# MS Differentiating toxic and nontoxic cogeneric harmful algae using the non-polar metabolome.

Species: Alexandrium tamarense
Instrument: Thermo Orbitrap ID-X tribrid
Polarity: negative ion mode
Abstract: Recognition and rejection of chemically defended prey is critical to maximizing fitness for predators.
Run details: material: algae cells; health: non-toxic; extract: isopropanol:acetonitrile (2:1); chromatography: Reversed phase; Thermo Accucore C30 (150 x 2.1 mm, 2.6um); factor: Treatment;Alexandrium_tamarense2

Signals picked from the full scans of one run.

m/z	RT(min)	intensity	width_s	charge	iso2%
524.478	4.87	1.5e5	11	-	-
903.582	4.88	7.6e5	4	1	15
785.536	4.88	4.1e5	3	1	-
845.688	4.88	2.7e5	6	1	-
959.683	4.88	1.5e5	6	-	-
655.515	4.88	1.3e5	6	-	-
989.469	4.88	1.3e5	5	1	-
825.565	4.89	4.1e5	5	1	22
829.543	4.89	2.9e5	4	1	-
773.557	4.89	2.0e5	11	-	-
775.508	4.89	1.7e5	6	1	34
967.508	4.92	1.2e5	5	1	-
750.529	4.92	3.5e5	5	1	-
810.276	4.93	3.5e5	4	1	-
159.975	4.93	2.7e5	6	-	-
606.510	4.93	2.3e5	5	-	-
156.981	4.93	1.3e5	4	-	-
259.002	4.93	1.3e5	32	-	-
624.520	4.94	3.9e5	4	1	-
991.631	4.94	3.3e5	9	1	-
1107.703	4.94	1.9e5	7	1	44
614.492	4.94	1.6e5	3	1	36
721.468	4.94	1.3e5	5	-	-
652.484	4.95	5.9e5	4	-	-
1201.942	4.95	1.6e5	3	1	-
829.521	4.95	1.5e5	5	1	-
995.665	4.95	1.4e5	14	1	-
170.833	4.95	1.4e5	8	-	-
627.464	4.96	2.3e5	6	1	-
1285.763	4.96	1.5e5	4	1	-
609.473	4.97	1.9e5	3	-	-
666.531	4.97	1.4e5	4	1	-
791.652	4.98	2.1e5	6	1	-
673.460	4.98	1.7e5	7	1	49
983.539	4.98	1.6e5	4	1	-
855.537	4.99	7.3e5	6	-	-
699.476	4.99	3.7e5	6	1	30
923.525	4.99	2.2e5	6	-	-
843.672	4.99	1.9e5	6	1	-
830.637	4.99	1.4e5	6	1	-
654.531	4.99	1.3e5	6	1	-
683.489	5.00	2.8e5	7	1	-
703.563	5.00	2.0e5	4	1	-
709.505	5.01	4.3e5	7	1	18
856.541	5.02	3.7e5	6	1	-
680.628	5.02	1.5e5	11	-	-
663.629	5.03	3.4e5	11	1	-
752.516	5.03	2.4e5	6	-	-
291.008	5.03	1.3e5	27	-	-
674.536	5.04	1.6e5	7	1	-
629.500	5.04	1.4e5	7	1	-
955.668	5.04	3.4e5	5	1	31
563.504	5.04	3.1e5	7	1	-
739.516	5.04	3.1e5	5	1	-
726.500	5.04	3.0e5	6	-	-
606.510	5.04	2.7e5	5	1	-
946.665	5.04	1.2e5	10	-	-
988.710	5.05	2.4e5	7	1	21
814.561	5.05	2.0e5	5	1	-
593.578	5.05	1.7e5	9	-	-
1149.366	5.05	1.5e5	4	1	-
1025.550	5.05	1.3e5	4	-	-
945.662	5.05	1.2e5	11	-	-
706.563	5.06	2.6e5	5	1	-
999.535	5.06	2.6e5	6	1	-
831.579	5.06	1.2e5	5	1	-
655.515	5.07	7.9e5	4	1	8
716.524	5.07	3.8e5	7	1	-
996.535	5.07	1.9e5	4	1	-
681.531	5.07	1.8e5	4	1	-
675.630	5.07	1.4e5	8	1	-
635.598	5.08	6.9e5	7	1	-
1301.974	5.08	3.5e5	4	1	44
1009.699	5.08	1.7e5	8	1	32
1273.981	5.08	1.7e5	3	1	43
507.479	5.08	1.5e5	14	-	-
757.563	5.08	1.4e5	7	1	-
677.584	5.09	3.3e5	6	1	-
248.961	5.09	2.7e5	7	-	-
493.463	5.09	1.6e5	6	-	-
773.467	5.09	1.2e5	5	-	-
605.587	5.10	5.7e5	6	1	12
1005.683	5.10	5.3e5	4	1	29
771.484	5.10	5.0e5	6	1	14
818.592	5.10	2.4e5	4	1	-
755.547	5.10	1.6e5	4	1	-
801.565	5.11	5.8e5	4	1	-
698.540	5.11	1.3e5	4	1	-
981.524	5.12	4.9e5	4	1	22
1173.292	5.12	4.1e5	4	1	84
703.599	5.12	3.2e5	5	1	21
1005.635	5.12	2.0e5	4	1	-
345.104	5.12	1.8e5	26	-	-
651.520	5.12	1.4e5	4	-	-
639.484	5.13	4.4e5	4	-	-
728.515	5.13	3.6e5	4	-	-
789.625	5.13	3.2e5	8	1	-
607.603	5.13	1.9e5	6	-	-
685.505	5.14	3.3e5	5	-	-
844.608	5.14	2.9e5	5	1	-
